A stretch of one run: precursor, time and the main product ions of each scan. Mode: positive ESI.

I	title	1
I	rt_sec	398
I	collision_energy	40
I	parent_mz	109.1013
ProductMz	Height
67.054	8
77.999	18
86.006	6
87.004	100
96.009	11
109.101	4

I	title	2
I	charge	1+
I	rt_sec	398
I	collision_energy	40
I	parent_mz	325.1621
ProductMz	Height
55.055	3
72.937	5
83.049	18
84.053	5
90.948	4
98.984	22
174.990	5
187.005	9
195.099	9
196.103	4
225.021	10
230.869	4
243.031	14
245.032	4
260.045	3
261.042	100
262.045	14
263.044	4
279.052	3
303.089	4
325.163	8

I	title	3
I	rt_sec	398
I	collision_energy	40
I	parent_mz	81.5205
ProductMz	Height
53.003	100
55.055	80
56.965	23
79.054	41

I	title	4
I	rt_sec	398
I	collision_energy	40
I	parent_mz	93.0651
ProductMz	Height
62.024	10
71.029	100
75.091	6
76.094	20
80.034	20
91.054	4
93.065	4

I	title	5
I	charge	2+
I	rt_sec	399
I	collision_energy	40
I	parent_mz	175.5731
ProductMz	Height
57.070	4
60.056	32
67.054	11
68.058	13
70.065	35
71.069	6
81.070	3
84.960	8
88.021	13
95.086	9
96.089	8
106.992	5
107.086	7
109.101	8
110.105	39
111.108	10
116.071	27
117.074	7
121.101	8
123.038	5
127.052	5
127.104	32
128.108	100
130.032	10
130.098	10
132.044	11
139.006	4
143.063	9
149.023	7
157.017	20
158.092	8
177.164	9
180.033	8
193.039	8
198.044	20
216.053	4

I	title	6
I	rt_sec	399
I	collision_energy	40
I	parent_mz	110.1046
ProductMz	Height
67.054	5
77.999	17
86.006	5
87.004	100
88.004	5
96.009	10

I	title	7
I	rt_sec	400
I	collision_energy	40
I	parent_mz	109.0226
ProductMz	Height
77.999	17
86.006	6
87.004	100
96.009	10

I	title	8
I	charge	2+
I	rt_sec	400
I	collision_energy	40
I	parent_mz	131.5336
ProductMz	Height
77.999	17
86.096	6
86.506	5
87.004	100
87.506	6
88.004	18
89.002	8
89.507	5
96.009	7
97.010	7
98.007	3
98.512	22
99.512	11
100.510	4
113.964	22
154.990	3

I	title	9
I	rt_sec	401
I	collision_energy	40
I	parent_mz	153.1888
ProductMz	Height
61.075	3
67.054	4
70.942	4
71.940	3
72.937	64
75.091	11
76.094	55
78.102	4
87.004	7
87.054	4
88.004	16
88.058	13
89.002	10
89.098	9
90.948	12
95.085	3
97.010	8
98.007	4
106.069	4
109.101	17
111.081	3
111.968	6
113.964	100
118.132	4
119.136	11
126.092	6
131.974	16
136.162	5
153.189	4

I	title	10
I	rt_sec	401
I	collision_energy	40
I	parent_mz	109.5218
ProductMz	Height
77.999	19
86.006	5
87.004	100
88.004	5
96.009	10

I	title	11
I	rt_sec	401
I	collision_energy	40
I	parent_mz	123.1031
ProductMz	Height
56.965	24
61.007	5
70.013	44
79.018	100
88.023	39
100.041	5
123.103	6

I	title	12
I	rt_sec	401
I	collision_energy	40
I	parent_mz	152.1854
ProductMz	Height
61.075	6
70.942	6
71.940	5
74.087	6
75.091	22
76.094	100
77.999	12
78.102	7
87.004	77
87.054	10
88.004	33
88.058	22
88.094	5
89.002	13
89.097	15
96.009	5
97.010	16
98.007	6
100.015	4
106.068	7
107.086	4
110.071	4
111.081	4
111.968	10
112.967	5
113.964	15
115.964	5
118.132	9
119.136	22
125.089	6
128.019	5
131.974	7
133.975	5
135.067	4
136.106	4
136.162	11

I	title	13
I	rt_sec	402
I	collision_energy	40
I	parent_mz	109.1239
ProductMz	Height
77.999	16
86.006	6
87.004	100
96.009	11
109.124	4

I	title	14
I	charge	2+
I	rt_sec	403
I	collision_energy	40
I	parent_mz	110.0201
ProductMz	Height
77.999	15
86.006	5
86.506	4
87.004	100
87.506	6
88.004	4
88.503	4
96.009	9
98.512	4
113.964	36
131.974	10

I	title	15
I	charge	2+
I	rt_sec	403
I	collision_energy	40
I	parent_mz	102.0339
ProductMz	Height
56.965	42
58.029	4
58.505	20
59.061	14
60.045	13
61.040	3
67.510	19
70.013	12
76.515	8
79.018	29
88.023	12
100.076	100

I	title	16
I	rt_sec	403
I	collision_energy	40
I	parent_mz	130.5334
ProductMz	Height
77.999	18
86.006	5
86.097	5
87.004	100
88.004	17
96.009	7
97.010	7
113.964	23

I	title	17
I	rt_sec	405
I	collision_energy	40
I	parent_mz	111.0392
ProductMz	Height
67.054	4
77.999	18
87.004	100
88.004	5
96.009	9

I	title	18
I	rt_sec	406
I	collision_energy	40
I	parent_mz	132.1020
ProductMz	Height
77.999	16
86.096	7
87.004	100
88.004	23
89.002	10
96.009	8
97.010	11
98.007	4
108.028	3
113.964	23
115.964	4

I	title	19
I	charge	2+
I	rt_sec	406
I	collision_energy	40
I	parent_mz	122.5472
ProductMz	Height
56.965	21
58.505	12
61.008	6
67.510	13
70.013	42
79.018	100
79.520	4
88.023	38
90.526	5
100.041	5
124.087	3

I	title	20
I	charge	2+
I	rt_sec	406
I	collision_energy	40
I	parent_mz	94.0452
ProductMz	Height
50.516	4
59.521	11
62.024	9
67.054	12
71.029	100
71.530	14
72.028	15
75.091	4
76.094	16
80.034	19
81.033	3
82.537	5
92.053	5

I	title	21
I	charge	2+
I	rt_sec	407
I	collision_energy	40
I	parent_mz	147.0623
ProductMz	Height
56.965	5
58.065	4
72.081	100
73.084	22
75.092	10
81.014	6
84.044	41
84.081	19
85.048	3
85.084	4
90.020	4
102.055	15
104.009	6
109.101	5
112.112	21
113.116	7
115.041	5
118.065	4
121.966	8
122.019	57
123.023	4
123.964	12
124.015	54
124.046	8
127.068	12
129.139	13
130.050	14
130.086	7
130.142	7
149.023	7

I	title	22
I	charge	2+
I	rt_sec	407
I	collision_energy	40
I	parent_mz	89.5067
ProductMz	Height
56.965	17
58.505	4
59.068	3
67.510	7
70.065	100
72.044	4
72.081	39
73.084	7
91.054	3
113.964	3

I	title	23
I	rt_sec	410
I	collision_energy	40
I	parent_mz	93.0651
ProductMz	Height
62.024	8
71.029	100
75.091	4
76.094	17
80.034	17
91.054	3
93.065	4

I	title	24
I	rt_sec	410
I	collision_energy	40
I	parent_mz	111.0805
ProductMz	Height
69.070	5
77.999	18
87.004	100
88.004	6
96.009	10
111.081	8

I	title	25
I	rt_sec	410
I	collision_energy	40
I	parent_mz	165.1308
ProductMz	Height
57.061	5
58.065	12
59.068	5
72.080	7
73.083	9
74.087	4
83.086	4
84.960	100
85.092	3
86.096	7
87.099	32
88.102	36
89.106	4
102.970	4
116.097	7
117.101	6
120.081	14
121.084	3

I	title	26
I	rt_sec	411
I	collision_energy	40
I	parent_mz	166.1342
ProductMz	Height
58.065	9
59.068	12
72.080	3
73.083	10
74.087	11
84.960	100
86.096	3
87.099	17
88.102	40
89.106	33
102.970	3
116.097	3
117.101	7
118.104	5
120.081	11
121.084	5

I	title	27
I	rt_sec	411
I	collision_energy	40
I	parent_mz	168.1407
ProductMz	Height
58.065	8
59.068	21
73.083	7
74.087	18
81.070	3
84.960	100
87.099	5
88.102	32
89.106	59
102.970	5
117.101	5
118.104	9
120.081	5
121.084	5
128.951	4

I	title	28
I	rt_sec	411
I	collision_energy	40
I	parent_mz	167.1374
ProductMz	Height
58.028	3
58.065	7
59.068	16
73.083	7
74.087	15
84.960	100
87.099	11
88.102	32
89.106	51
102.970	4
117.101	5
118.104	9
120.081	9
121.084	4

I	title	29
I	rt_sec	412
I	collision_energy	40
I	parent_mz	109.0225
ProductMz	Height
77.999	16
86.006	5
87.004	100
96.009	9

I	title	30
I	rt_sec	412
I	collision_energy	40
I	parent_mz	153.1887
ProductMz	Height
68.997	4
69.070	4
70.942	4
71.940	4
72.937	65
75.091	8
76.094	47
78.102	3
87.004	6
88.004	17
88.058	10
89.002	7
89.098	7
90.948	13
97.010	7
98.007	4
106.068	3
109.101	6
111.081	3
111.968	6
113.964	100
118.132	3
119.136	10
131.974	17
136.162	4
153.189	4

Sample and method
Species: Caenorhabditis elegans
Method: positive mode
Treatment: heat shock
Extract: Unfractionated
Study: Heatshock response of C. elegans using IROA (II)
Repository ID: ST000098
